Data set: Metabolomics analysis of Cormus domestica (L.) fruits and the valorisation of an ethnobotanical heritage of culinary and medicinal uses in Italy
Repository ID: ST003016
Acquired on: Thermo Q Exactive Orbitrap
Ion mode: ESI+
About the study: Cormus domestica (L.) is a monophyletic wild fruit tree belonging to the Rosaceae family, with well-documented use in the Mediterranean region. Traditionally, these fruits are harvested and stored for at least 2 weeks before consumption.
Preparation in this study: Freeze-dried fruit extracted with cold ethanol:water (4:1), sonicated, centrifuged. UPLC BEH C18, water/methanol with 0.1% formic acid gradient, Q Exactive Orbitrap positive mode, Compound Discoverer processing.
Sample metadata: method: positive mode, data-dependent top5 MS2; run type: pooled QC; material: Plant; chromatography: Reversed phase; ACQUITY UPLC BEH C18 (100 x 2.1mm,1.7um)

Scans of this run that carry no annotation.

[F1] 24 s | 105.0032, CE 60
m/z,intensité
68.982,3786
86.956,103
86.993,8857
105.003,9999

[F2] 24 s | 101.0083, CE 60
m/z,intensité
50.886,308
62.748,355
68.015,368
68.982,4379
73.859,390
80.360,372
86.993,9999

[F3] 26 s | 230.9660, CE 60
m/z,intensité
54.052,6498
58.919,7245
84.122,7255
87.606,7768
91.463,9950
174.567,9149
209.369,9999

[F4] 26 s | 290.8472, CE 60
m/z,intensité
122.925,9999

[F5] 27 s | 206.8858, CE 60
m/z,intensité
104.107,435
122.925,9999

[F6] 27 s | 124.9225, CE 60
m/z,intensité
56.812,3527
62.436,4699
71.588,4636
88.240,4514
88.990,6230
91.460,9999
96.928,6147
120.288,4755

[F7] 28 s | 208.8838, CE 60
m/z,intensité
52.044,3947
52.421,4199
62.650,4165
66.131,4406
91.458,6884
91.463,9999
95.819,4423
123.967,6659

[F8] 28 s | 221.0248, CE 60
m/z,intensité
59.000,6991
84.045,9999
98.942,9940
121.156,8031

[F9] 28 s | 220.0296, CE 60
m/z,intensité
62.917,2780
68.050,3999
84.044,4538
96.045,5239
100.972,3313
156.066,4416
202.072,9999

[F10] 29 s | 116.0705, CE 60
m/z,intensité
70.065,9999
116.071,1210

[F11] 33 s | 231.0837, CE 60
m/z,intensité
69.033,104
70.065,165
81.034,118
85.028,79
95.049,115
97.028,128
98.984,118
195.065,74
202.078,73
231.084,9999

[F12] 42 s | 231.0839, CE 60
m/z,intensité
58.020,62
70.065,186
97.028,75
231.084,9999

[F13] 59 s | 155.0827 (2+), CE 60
m/z,intensité
56.965,9774
73.065,2076
83.025,7314
92.031,6967
101.044,1196
110.049,9931
119.054,9999
128.060,1102
147.033,2502
165.044,1252

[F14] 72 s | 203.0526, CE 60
m/z,intensité
83.049,80
86.096,289
111.043,100
130.065,111
185.043,116
203.053,9999

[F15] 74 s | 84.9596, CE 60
m/z,intensité
55.018,4913
56.965,1777
57.034,9999
67.054,249
84.960,925

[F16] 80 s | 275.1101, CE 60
m/z,intensité
91.462,117
275.111,9999

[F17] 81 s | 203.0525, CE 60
m/z,intensité
86.096,973
91.895,104
113.080,98
203.053,9999

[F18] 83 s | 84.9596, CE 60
m/z,intensité
55.018,4989
56.965,2575
57.034,9999
67.054,264
84.960,1385

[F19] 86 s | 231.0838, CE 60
m/z,intensité
78.092,224
79.055,388
91.054,427
105.004,352
130.981,302
158.027,447
161.031,376
188.924,358
231.084,9999

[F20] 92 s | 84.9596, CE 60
m/z,intensité
55.018,4621
56.965,2733
57.034,9999
84.960,1308

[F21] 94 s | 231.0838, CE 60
m/z,intensité
55.054,153
56.965,143
69.034,141
91.055,183
97.028,126
105.045,161
119.019,227
147.014,206
188.925,280
231.084,9999

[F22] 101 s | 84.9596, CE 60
m/z,intensité
55.018,5039
56.965,2483
57.034,9999
67.054,244
84.960,1515

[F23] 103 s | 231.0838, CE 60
m/z,intensité
56.965,257
59.007,243
79.054,303
95.049,442
116.846,327
119.019,431
174.988,349
186.072,392
231.084,9999

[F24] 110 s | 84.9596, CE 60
m/z,intensité
55.018,5316
56.965,2787
57.034,9999
84.960,1636

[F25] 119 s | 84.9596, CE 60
m/z,intensité
55.018,5098
56.965,3153
57.034,9999
84.960,1539

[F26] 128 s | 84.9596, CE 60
m/z,intensité
55.018,5180
56.965,3782
57.034,9999
84.960,1995

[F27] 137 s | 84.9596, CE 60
m/z,intensité
55.018,4694
56.965,3666
57.034,9999
84.960,2081

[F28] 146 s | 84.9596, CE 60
m/z,intensité
55.018,5153
56.965,3385
57.034,9999
67.054,228
84.960,2183

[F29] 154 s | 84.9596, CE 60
m/z,intensité
55.018,4897
56.965,4203
57.034,9999
67.054,246
84.960,2191

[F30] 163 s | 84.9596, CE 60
m/z,intensité
55.018,4787
56.965,4763
57.034,9999
84.960,2874

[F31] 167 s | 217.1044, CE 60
m/z,intensité
55.054,234
67.054,212
81.070,183
83.049,372
95.049,188
111.044,316
117.980,204
128.013,193
188.925,258
217.105,9999

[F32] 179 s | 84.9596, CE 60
m/z,intensité
55.018,5192
56.965,4724
57.034,9999
67.054,272
84.960,2493

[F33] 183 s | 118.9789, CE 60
m/z,intensité
56.942,1216
59.069,518
59.930,535
68.982,1213
72.937,864
86.993,4790
90.948,827
91.054,2353
104.964,669
105.003,9999

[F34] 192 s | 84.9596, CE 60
m/z,intensité
55.018,4900
56.965,6482
57.034,9999
67.054,326
84.960,3304

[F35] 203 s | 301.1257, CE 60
m/z,intensité
54.992,69
56.965,108
79.054,100
95.086,99
116.986,105
124.093,88
226.034,130
301.126,9999

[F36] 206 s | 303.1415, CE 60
m/z,intensité
62.929,114
65.032,108
67.054,153
81.070,137
123.917,138
140.070,128
142.889,130
256.795,143
303.142,9999

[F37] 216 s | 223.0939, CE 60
m/z,intensité
56.965,554
67.054,370
73.028,373
92.049,230
95.049,240
120.044,475
129.056,460
149.024,336
209.011,345
223.094,9999

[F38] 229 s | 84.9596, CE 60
m/z,intensité
55.018,4975
56.965,8010
57.034,9999
67.054,362
84.960,3940

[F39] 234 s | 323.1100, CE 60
m/z,intensité
138.090,309
287.807,305
323.111,9999

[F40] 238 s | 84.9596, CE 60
m/z,intensité
55.018,4372
56.965,7447
57.034,9999
67.054,316
84.960,4247

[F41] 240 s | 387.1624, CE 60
m/z,intensité
58.022,65
84.067,75
147.145,91
387.163,9999

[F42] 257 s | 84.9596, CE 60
m/z,intensité
55.018,5312
56.965,8132
57.034,9999
67.054,480
84.960,4305

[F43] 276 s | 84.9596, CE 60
m/z,intensité
55.018,4708
56.965,9999
57.034,8428
67.054,524
84.960,5148

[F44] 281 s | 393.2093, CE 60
m/z,intensité
98.302,161
393.210,9999

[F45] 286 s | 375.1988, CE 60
m/z,intensité
93.799,179
375.200,9999

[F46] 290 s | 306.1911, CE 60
m/z,intensité
60.081,7504
63.061,5288
67.054,6367
70.888,5952
97.065,9999
98.060,6044

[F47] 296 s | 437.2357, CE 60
m/z,intensité
109.308,156
437.236,9999

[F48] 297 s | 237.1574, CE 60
m/z,intensité
59.289,136
237.158,9999

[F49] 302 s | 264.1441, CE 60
m/z,intensité
61.963,6728
68.649,7372
72.937,8022
91.462,9999
91.602,7153
162.877,9335

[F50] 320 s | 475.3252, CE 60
m/z,intensité
457.316,72
475.326,9999

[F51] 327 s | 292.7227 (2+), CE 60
m/z,intensité
69.070,1451
79.054,1015
96.081,1711
113.108,465
114.091,9999
209.165,585
228.159,254
322.249,523
340.256,254
453.343,517

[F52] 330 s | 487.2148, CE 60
m/z,intensité
61.028,181
85.028,150
185.007,141
185.042,8075
323.985,116
324.025,2993
325.033,4104
333.080,767
335.096,253
487.215,9999

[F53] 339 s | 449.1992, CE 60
m/z,intensité
287.147,60
449.200,9999

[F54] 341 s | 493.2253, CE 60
m/z,intensité
331.174,184
493.226,9999

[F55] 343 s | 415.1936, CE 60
m/z,intensité
91.054,63
92.058,51
119.049,58
147.044,109
148.047,57
209.081,76
253.141,76
267.121,109
415.194,9999

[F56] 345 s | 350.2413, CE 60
m/z,intensité
91.054,56
350.242,9999

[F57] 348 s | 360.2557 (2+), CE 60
m/z,intensité
69.070,1970
79.054,1673
96.081,2009
114.091,9999
295.201,1979
351.743,2451
360.256,1141
493.336,743
606.421,1034
697.523,594

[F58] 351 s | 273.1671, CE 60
m/z,intensité
56.965,66
67.054,63
81.070,56
84.959,131
91.054,55
102.971,52
202.911,54
273.168,9999

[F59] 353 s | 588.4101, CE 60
m/z,intensité
570.398,104
588.411,9999

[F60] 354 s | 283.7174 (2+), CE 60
m/z,intensité
69.070,1261
79.054,903
96.081,1889
113.107,686
114.092,9999
209.165,674
228.160,244
322.249,477
435.333,255
453.344,431

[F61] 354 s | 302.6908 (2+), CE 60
m/z,intensité
56.965,712
69.070,947
79.054,385
96.081,1539
180.602,382
188.059,413
228.138,632
237.144,694
293.686,1356
302.691,9999

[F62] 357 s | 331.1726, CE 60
m/z,intensité
82.793,129
331.173,9999

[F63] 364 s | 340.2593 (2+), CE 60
m/z,intensité
55.054,552
69.070,1734
79.054,1051
96.081,2016
97.101,677
114.092,9999
125.096,1070
143.107,617
435.334,1225
548.419,1290

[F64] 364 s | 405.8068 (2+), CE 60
m/z,intensité
69.070,1479
79.054,961
96.081,1822
113.107,524
114.092,9999
209.165,687
227.175,318
228.160,593
453.344,362
566.429,448

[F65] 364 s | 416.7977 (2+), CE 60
m/z,intensité
69.070,1863
79.054,1726
96.081,1913
114.091,9999
295.201,740
351.743,2646
360.256,1437
408.285,2619
416.798,2597
606.420,885

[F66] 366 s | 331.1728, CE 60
m/z,intensité
82.793,135
331.173,9999

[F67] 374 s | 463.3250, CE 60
m/z,intensité
51.478,253
51.481,339
115.830,165
463.326,9999

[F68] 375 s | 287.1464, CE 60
m/z,intensité
56.965,870
79.054,874
83.086,614
84.960,586
95.086,1016
105.003,1104
109.065,602
123.080,929
273.033,1263
287.147,9999

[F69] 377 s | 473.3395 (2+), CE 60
m/z,intensité
69.070,1583
79.054,1719
96.081,1975
114.091,9999
351.743,1081
408.285,2170
416.798,2004
464.334,934
464.827,2108
473.340,4663

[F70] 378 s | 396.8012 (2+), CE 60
m/z,intensité
69.070,1622
79.054,1011
96.081,2049
114.092,9999
209.165,390
228.160,461
434.349,405
435.334,723
548.418,994
661.502,371

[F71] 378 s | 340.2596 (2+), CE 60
m/z,intensité
69.070,1254
79.054,891
96.081,1883
113.107,693
114.091,9999
209.165,645
322.249,331
435.333,269
453.344,285
566.428,307

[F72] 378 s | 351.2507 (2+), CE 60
m/z,intensité
69.070,1439
79.054,1066
96.081,1487
114.091,9999
209.165,436
285.703,629
342.245,1334
351.249,1213
475.326,404
588.410,1626

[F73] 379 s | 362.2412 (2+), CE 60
m/z,intensité
77.939,220
77.944,393
114.092,195
175.371,114
362.242,4794
683.481,279
701.494,9999
702.497,1726

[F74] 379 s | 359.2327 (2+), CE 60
m/z,intensité
56.965,444
69.070,885
79.054,395
96.081,1732
114.091,438
228.139,444
237.143,450
293.686,397
350.228,342
359.234,9999

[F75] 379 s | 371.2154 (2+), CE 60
m/z,intensité
69.070,4802
79.054,2171
96.081,7050
113.107,1251
114.091,9999
249.127,1595
305.670,4133
362.212,9355
362.713,1332
371.217,4975

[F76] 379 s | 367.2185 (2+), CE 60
m/z,intensité
69.070,4580
79.054,1893
96.081,6293
114.091,6630
245.130,2790
280.111,1220
301.672,4653
358.214,9555
358.716,1505
367.220,9999

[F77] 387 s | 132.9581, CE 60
m/z,intensité
56.942,1064
59.930,492
68.982,1589
72.937,877
86.993,5117
90.948,727
104.963,574
105.003,9999
119.019,2451
123.014,2507

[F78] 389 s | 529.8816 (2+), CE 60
m/z,intensité
79.054,1610
96.081,2237
114.091,9999
408.285,937
464.827,1449
473.340,2435
520.877,991
521.371,1615
529.882,6552
719.505,878

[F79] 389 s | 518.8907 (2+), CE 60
m/z,intensité
79.054,1035
96.081,2495
113.107,768
114.091,9999
209.165,1081
227.175,611
228.160,1165
341.243,458
565.444,424
678.528,562

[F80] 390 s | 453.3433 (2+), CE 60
m/z,intensité
69.070,1374
79.054,972
96.081,2314
114.092,9999
209.165,559
228.160,804
435.334,568
547.433,668
548.418,793
661.503,474

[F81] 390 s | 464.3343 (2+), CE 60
m/z,intensité
69.070,734
79.054,435
96.081,1373
113.108,191
114.091,3354
209.166,194
228.159,233
408.284,147
464.335,9999
832.588,218

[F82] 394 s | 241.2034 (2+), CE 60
m/z,intensité
58.065,9999
67.054,654
69.070,541
79.054,685
81.070,3205
84.081,829
95.086,579
123.117,1626
241.203,669
342.265,2009

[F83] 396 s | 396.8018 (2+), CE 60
m/z,intensité
69.070,1376
79.054,895
96.081,1996
113.107,734
114.091,9999
209.165,812
226.191,316
228.159,350
322.249,293
435.333,243

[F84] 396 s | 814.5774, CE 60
m/z,intensité
796.568,107
814.580,9999

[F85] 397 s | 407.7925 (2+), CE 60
m/z,intensité
69.070,1454
79.054,1180
96.081,1648
114.091,9999
209.165,487
342.246,1304
398.787,1731
407.791,1863
588.411,637
701.495,984

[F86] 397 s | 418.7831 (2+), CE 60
m/z,intensité
69.070,91
90.510,116
96.081,105
104.695,149
114.091,457
153.127,83
418.784,9999
796.569,170
814.579,2937
815.583,571

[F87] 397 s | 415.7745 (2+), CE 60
m/z,intensité
69.070,807
79.054,381
96.081,1614
114.091,705
188.060,310
228.138,302
237.144,420
265.122,276
293.686,334
415.775,9999

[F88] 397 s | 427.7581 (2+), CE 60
m/z,intensité
69.070,3711
79.054,2068
96.081,5546
113.107,1040
114.091,9999
305.670,1312
362.212,3008
418.754,7128
419.255,1423
427.759,4287

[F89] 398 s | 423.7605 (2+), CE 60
m/z,intensité
69.070,3935
79.054,1870
96.081,6171
114.091,8896
245.130,2030
301.673,2086
358.214,3818
414.756,7758
415.258,1432
423.762,9999

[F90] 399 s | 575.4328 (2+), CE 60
m/z,intensité
96.081,2578
113.107,810
114.091,9999
209.165,1210
227.175,712
228.160,1604
341.243,704
565.445,477
678.528,696
791.613,684

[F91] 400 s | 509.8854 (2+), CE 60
m/z,intensité
79.054,1091
96.081,2474
113.107,640
114.091,9999
209.165,737
228.160,998
547.434,705
548.420,592
660.517,743
661.504,531

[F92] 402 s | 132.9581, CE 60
m/z,intensité
56.942,1061
68.982,1407
72.937,888
86.993,4987
90.948,918
91.024,540
104.964,498
105.003,9999
119.019,2563
123.014,2259

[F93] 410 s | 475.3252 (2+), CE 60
m/z,intensité
103.075,61
114.091,152
118.830,61
475.326,9999
909.654,179
927.662,1481
928.666,286

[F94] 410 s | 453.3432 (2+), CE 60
m/z,intensité
69.070,1363
79.054,1012
96.081,2346
97.065,265
113.107,850
114.091,9999
209.165,986
226.191,369
228.159,506
322.249,314

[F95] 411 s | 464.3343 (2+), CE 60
m/z,intensité
69.070,1416
79.054,1229
96.081,1783
114.091,9999
209.165,591
342.246,726
398.787,1484
455.329,2251
464.334,2469
701.495,598

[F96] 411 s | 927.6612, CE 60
m/z,intensité
103.068,337
103.076,291
909.653,102
927.664,9999

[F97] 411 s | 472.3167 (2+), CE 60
m/z,intensité
69.070,773
79.054,456
96.081,1788
113.107,290
114.091,1252
188.060,394
237.144,333
265.122,273
283.133,298
472.318,9999

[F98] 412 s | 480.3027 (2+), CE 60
m/z,intensité
69.070,2629
79.054,1855
96.081,5366
114.092,9242
245.130,1501
301.673,1302
358.214,1395
414.756,3520
471.299,8183
480.305,9999

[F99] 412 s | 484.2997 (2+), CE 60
m/z,intensité
69.070,2785
79.054,1798
96.081,5693
113.107,1119
114.091,9999
362.212,1225
418.754,2812
475.296,6884
475.798,1733
484.301,5229

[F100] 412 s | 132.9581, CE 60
m/z,intensité
56.942,1228
59.930,460
68.982,1698
72.937,902
86.993,5048
90.948,737
91.024,454
105.003,9999
119.019,2401
123.014,2357
